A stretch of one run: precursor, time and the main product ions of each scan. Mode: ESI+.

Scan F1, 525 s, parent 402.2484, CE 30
• 59.0605 (51)
• 88.1119 (100)
• 102.1281 (87)
• 256.1815 (44)
• 330.2942 (48)

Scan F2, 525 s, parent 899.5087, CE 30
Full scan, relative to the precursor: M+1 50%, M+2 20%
• 146.9818 (50)
• 151.0567 (48)
• 151.9182 (50)
• 184.0732 (100)
• 231.1132 (42)
• 490.2254 (42)
• 588.9265 (48)
• 631.4701 (81)
• 755.4717 (56)

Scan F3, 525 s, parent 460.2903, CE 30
• 88.1118 (73)
• 93.0140 (32)
• 119.0856 (33)
• 159.0651 (100)
• 258.2808 (33)
• 383.3132 (51)
• 429.1476 (37)

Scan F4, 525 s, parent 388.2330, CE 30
• 85.9958 (22)
• 88.1119 (100)
• 107.8987 (22)
• 152.0184 (23)

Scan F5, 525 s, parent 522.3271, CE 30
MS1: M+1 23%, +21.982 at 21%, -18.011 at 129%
• 58.6981 (97)
• 80.8190 (92)
• 80.9282 (95)
• 87.4107 (86)
• 94.7832 (94)
• 113.7824 (99)
• 152.7719 (100)

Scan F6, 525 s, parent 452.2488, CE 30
• 89.0598 (100)
• 133.0861 (94)
• 244.7497 (68)
• 311.7408 (58)
• 445.7601 (56)

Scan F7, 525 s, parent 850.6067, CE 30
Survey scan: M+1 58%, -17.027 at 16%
• 184.0731 (100)
• 792.5532 (3)

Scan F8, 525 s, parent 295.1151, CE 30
• 83.9571 (59)
• 174.1878 (56)
• 265.1790 (56)
• 295.1167 (100)

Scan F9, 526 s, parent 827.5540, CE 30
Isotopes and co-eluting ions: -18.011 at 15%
• 146.9815 (80)
• 184.0725 (49)
• 327.2903 (9)
• 611.5063 (10)
• 623.5041 (26)
• 645.4850 (100)
• 769.4783 (30)

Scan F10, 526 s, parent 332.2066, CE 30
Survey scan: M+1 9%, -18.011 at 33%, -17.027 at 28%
• 56.4697 (75)
• 59.4602 (81)
• 88.1120 (100)
• 169.0875 (87)
• 254.1799 (79)

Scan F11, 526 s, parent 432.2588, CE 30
• 67.0354 (32)
• 88.1120 (100)
• 153.0129 (30)
• 153.0287 (32)
• 397.1692 (39)

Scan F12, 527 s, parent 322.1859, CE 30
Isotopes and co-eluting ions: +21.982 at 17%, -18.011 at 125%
• 50.5352 (79)
• 54.8611 (86)
• 57.2080 (92)
• 63.3402 (88)
• 63.3694 (90)
• 69.7946 (86)
• 70.8716 (80)
• 92.7559 (85)
• 124.0898 (100)
• 139.7676 (85)
• 155.2524 (72)
• 160.4249 (82)

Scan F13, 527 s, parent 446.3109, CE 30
• 53.9561 (32)
• 88.1120 (100)
• 120.9180 (30)
• 147.9542 (27)
• 410.0719 (29)

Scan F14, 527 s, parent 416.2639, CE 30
• 55.0779 (34)
• 88.1118 (100)
• 92.0478 (40)
• 102.1272 (45)
• 105.1137 (53)
• 119.0850 (36)

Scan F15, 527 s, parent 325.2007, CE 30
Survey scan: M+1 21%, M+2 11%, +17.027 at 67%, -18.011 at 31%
• 51.9831 (81)
• 67.4185 (86)
• 73.2743 (96)
• 121.1012 (100)

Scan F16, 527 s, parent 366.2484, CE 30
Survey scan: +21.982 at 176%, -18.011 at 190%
• 62.2273 (85)
• 70.1147 (85)
• 74.3408 (82)
• 88.9592 (76)
• 97.8055 (100)
• 105.9337 (86)
• 107.6946 (81)
• 139.2405 (75)
• 168.6769 (92)

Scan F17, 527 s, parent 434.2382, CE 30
• 53.1185 (45)
• 88.1120 (100)
• 99.0435 (62)
• 113.7503 (47)
• 126.2626 (44)
• 139.7102 (48)

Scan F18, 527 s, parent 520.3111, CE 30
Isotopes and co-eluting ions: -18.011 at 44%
• 91.3600 (92)
• 95.3305 (82)
• 214.5774 (100)

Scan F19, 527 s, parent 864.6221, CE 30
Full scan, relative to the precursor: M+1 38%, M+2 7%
• 184.0731 (100)
• 209.1909 (3)
• 806.5728 (6)

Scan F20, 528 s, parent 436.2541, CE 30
• 55.9061 (20)
• 149.0235 (100)
• 167.0347 (26)
• 376.7900 (18)

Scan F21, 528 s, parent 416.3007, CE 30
• 59.0605 (63)
• 76.0087 (60)
• 88.1121 (100)
• 119.0847 (61)
• 341.1770 (89)

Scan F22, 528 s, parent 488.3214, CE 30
• 75.0215 (53)
• 77.0551 (50)
• 88.1117 (100)
• 144.0152 (52)
• 160.8369 (72)
• 212.9889 (65)

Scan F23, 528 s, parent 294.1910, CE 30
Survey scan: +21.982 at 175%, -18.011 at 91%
• 67.2047 (98)
• 74.8652 (93)
• 79.5131 (90)
• 81.1172 (100)
• 100.1963 (94)
• 111.7817 (97)
• 153.2416 (94)
• 184.3360 (86)
• 241.4569 (94)

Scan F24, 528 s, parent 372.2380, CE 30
• 60.0047 (32)
• 88.1119 (100)
• 108.6223 (27)
• 164.2767 (32)
• 219.0995 (37)

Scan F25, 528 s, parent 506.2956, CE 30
• 83.9701 (70)
• 88.1114 (100)
• 111.9861 (72)
• 118.8680 (74)
• 123.9757 (69)
• 170.2168 (61)

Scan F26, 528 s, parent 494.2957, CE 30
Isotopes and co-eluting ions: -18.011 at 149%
• 56.4009 (80)
• 57.5990 (76)
• 59.0603 (98)
• 62.8952 (79)
• 240.0909 (100)
• 390.6461 (90)

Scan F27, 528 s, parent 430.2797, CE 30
• 74.9151 (80)
• 88.1122 (100)
• 98.9029 (66)
• 235.9015 (81)
• 272.9968 (66)

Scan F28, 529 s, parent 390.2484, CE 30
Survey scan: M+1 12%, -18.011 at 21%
• 88.1120 (13)
• 146.9402 (10)
• 149.0234 (100)
• 211.0690 (10)
• 212.9498 (10)
• 373.4147 (11)

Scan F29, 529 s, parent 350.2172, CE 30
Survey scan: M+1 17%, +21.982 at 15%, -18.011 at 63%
• 123.0797 (76)
• 167.6077 (100)

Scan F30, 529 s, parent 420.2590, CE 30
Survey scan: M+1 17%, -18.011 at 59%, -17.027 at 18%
• 51.8215 (86)
• 71.7532 (100)
• 104.3954 (90)
• 147.0605 (89)
• 151.3076 (81)
• 167.8296 (97)
• 337.9370 (75)

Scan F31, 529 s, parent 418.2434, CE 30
• 88.1118 (100)
• 127.0759 (55)
• 146.0678 (53)
• 209.1489 (53)
• 384.6840 (55)

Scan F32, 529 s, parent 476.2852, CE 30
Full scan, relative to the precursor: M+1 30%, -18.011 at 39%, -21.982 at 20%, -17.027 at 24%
• 52.7491 (69)
• 54.4225 (75)
• 74.8239 (69)
• 75.2318 (77)
• 86.4754 (73)
• 88.1118 (100)
• 101.0608 (88)
• 159.6402 (98)
• 160.0464 (84)
• 295.6607 (82)

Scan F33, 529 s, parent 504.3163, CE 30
• 88.1123 (100)
• 126.0651 (63)
• 183.0669 (58)
• 237.2870 (58)

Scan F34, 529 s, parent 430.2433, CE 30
• 88.1118 (100)
• 109.0653 (38)
• 242.8592 (44)
• 373.4044 (40)
• 416.0881 (50)

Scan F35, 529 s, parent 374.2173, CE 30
• 69.0459 (52)
• 88.1120 (100)
• 202.1995 (47)

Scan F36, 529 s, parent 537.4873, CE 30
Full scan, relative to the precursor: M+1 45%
• 69.0697 (39)
• 77.0228 (24)
• 81.0693 (27)
• 83.0860 (26)
• 109.1010 (25)
• 124.8750 (26)
• 310.1573 (25)
• 460.0964 (24)
• 537.4898 (100)

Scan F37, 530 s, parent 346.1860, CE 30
• 59.0848 (81)
• 68.3571 (92)
• 73.1902 (81)
• 91.3183 (94)
• 115.4469 (73)
• 123.3705 (80)
• 195.0471 (100)

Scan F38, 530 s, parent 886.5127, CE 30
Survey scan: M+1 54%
• 110.9154 (52)
• 119.0858 (100)
• 125.9551 (47)
• 184.0737 (96)
• 427.2555 (88)
• 598.0767 (54)

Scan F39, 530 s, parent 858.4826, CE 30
• 102.0915 (69)
• 119.0857 (51)
• 123.1170 (100)
• 184.0740 (93)
• 202.1076 (86)
• 216.1241 (30)
• 284.1872 (26)
• 285.1794 (28)
• 841.1968 (30)

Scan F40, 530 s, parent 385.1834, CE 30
• 73.8888 (55)
• 97.0644 (74)
• 109.0649 (100)
• 172.9523 (67)
• 324.1384 (59)

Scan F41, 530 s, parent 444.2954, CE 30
• 58.8745 (86)
• 61.2145 (89)
• 62.6737 (82)
• 75.9723 (82)
• 101.3652 (100)
• 134.3311 (93)
• 351.5968 (87)

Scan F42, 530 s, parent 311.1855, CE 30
• 83.8149 (78)
• 109.1008 (100)
• 151.3520 (76)
• 189.6456 (85)

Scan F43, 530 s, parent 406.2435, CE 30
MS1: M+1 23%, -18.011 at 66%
• 183.0657 (79)
• 337.9153 (100)
• 357.6869 (86)
• 366.3564 (96)

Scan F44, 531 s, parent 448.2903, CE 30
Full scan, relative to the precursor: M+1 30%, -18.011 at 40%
• 88.1118 (100)
• 113.1455 (50)
• 248.1734 (44)
• 438.3435 (47)

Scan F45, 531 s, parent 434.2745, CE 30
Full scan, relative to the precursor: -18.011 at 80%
• 65.0323 (62)
• 88.1120 (100)
• 125.9022 (53)
• 357.4186 (63)

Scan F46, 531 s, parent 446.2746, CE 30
• 60.9206 (49)
• 88.1123 (100)
• 149.8961 (48)
• 191.1148 (47)
• 290.7624 (44)
• 437.0461 (46)

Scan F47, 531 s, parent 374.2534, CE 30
• 77.6982 (71)
• 88.1120 (100)
• 95.9105 (64)

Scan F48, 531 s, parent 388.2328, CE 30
• 63.3037 (28)
• 88.1122 (100)
• 89.4591 (27)
• 184.3342 (35)
• 290.2776 (32)

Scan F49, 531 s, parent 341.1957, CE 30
• 69.5984 (82)
• 92.8718 (80)
• 111.5873 (72)
• 181.3561 (75)
• 214.6775 (100)

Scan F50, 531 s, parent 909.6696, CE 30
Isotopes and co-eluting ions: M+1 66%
• 124.9999 (5)
• 146.9814 (6)
• 184.0732 (100)
• 300.0154 (13)
• 301.0120 (9)
• 357.2039 (4)
• 444.0437 (5)
• 490.3246 (6)
• 491.3206 (4)
• 524.3140 (13)
• 792.5414 (9)

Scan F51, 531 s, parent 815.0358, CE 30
• 86.0963 (23)
• 146.9816 (65)
• 184.0731 (15)
• 325.2730 (7)
• 487.2221 (5)
• 609.4874 (9)
• 610.4896 (5)
• 631.4693 (100)
• 632.4726 (45)
• 755.4617 (27)
• 756.4645 (15)

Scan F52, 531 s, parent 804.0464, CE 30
• 86.0962 (12)
• 146.9818 (16)
• 184.0522 (4)
• 184.0731 (100)
• 524.3137 (6)
• 620.4742 (9)
• 631.4702 (14)
• 632.4746 (5)
• 755.4651 (5)

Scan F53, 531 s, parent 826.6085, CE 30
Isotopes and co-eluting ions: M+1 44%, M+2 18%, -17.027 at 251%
• 105.4756 (5)
• 119.4398 (5)
• 128.7757 (5)
• 143.5041 (5)
• 152.4373 (5)
• 183.5215 (5)
• 184.0730 (100)
• 198.4219 (5)
• 594.8959 (6)
• 789.9987 (6)

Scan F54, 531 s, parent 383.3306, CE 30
• 80.8685 (24)
• 274.0421 (30)
• 322.0539 (22)
• 383.3325 (100)

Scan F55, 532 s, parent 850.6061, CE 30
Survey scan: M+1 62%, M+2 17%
• 184.0730 (100)
• 792.5503 (6)

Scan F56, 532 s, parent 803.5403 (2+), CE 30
• 178.6942 (3)
• 184.0730 (100)
• 184.2844 (4)
• 185.0782 (4)
• 231.8357 (3)
• 505.7242 (5)
• 524.3181 (11)
• 619.4736 (6)
• 620.4682 (21)
• 631.4727 (20)
• 632.4757 (6)
• 744.4664 (6)
• 755.4595 (5)
• 803.5415 (10)
• 814.5426 (11)
• 870.2477 (4)
• 1497.7755 (4)

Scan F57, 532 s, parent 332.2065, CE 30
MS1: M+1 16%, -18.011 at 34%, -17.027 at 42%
• 68.6607 (88)
• 189.0316 (98)
• 225.8852 (100)

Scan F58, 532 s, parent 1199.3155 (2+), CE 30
• 184.0732 (100)
• 185.7935 (13)
• 200.2648 (14)
• 211.6140 (11)
• 604.8127 (12)
• 631.4713 (45)
• 632.4750 (20)
• 755.4638 (27)
• 756.4626 (13)
• 792.5613 (13)
• 814.5408 (47)
• 815.5508 (17)
• 879.2675 (15)
• 1007.8472 (11)
• 1258.4894 (12)

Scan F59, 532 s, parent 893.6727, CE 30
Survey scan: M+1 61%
• 100.0963 (34)
• 178.1448 (38)
• 184.0738 (100)
• 247.1400 (37)
• 397.4842 (39)

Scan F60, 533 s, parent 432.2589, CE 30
• 88.1120 (100)
• 97.5633 (32)
• 158.6109 (35)
• 299.3770 (33)

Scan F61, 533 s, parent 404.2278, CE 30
• 51.9863 (46)
• 75.5700 (35)
• 88.1120 (100)
• 122.0427 (42)
• 126.6857 (43)
• 138.7611 (39)

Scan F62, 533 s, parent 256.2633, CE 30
• 58.0514 (14)
• 70.4631 (13)
• 134.6067 (13)
• 256.2643 (100)

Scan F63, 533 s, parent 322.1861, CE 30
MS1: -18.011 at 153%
• 67.7107 (98)
• 86.4633 (100)
• 88.1849 (82)
• 228.6037 (96)

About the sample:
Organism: Caenorhabditis elegans
MS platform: Thermo Orbitrap ID-X Tribrid
Genotype: osm-8(dr170) mutant
Method: positive mode lipidomics, C18
Material: whole worms (day 1 adults)
Medium: NGM plates with OP50, 51 mM NaCl
Time: day 1 adult
This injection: sample source: C.Elegans tissue
Project: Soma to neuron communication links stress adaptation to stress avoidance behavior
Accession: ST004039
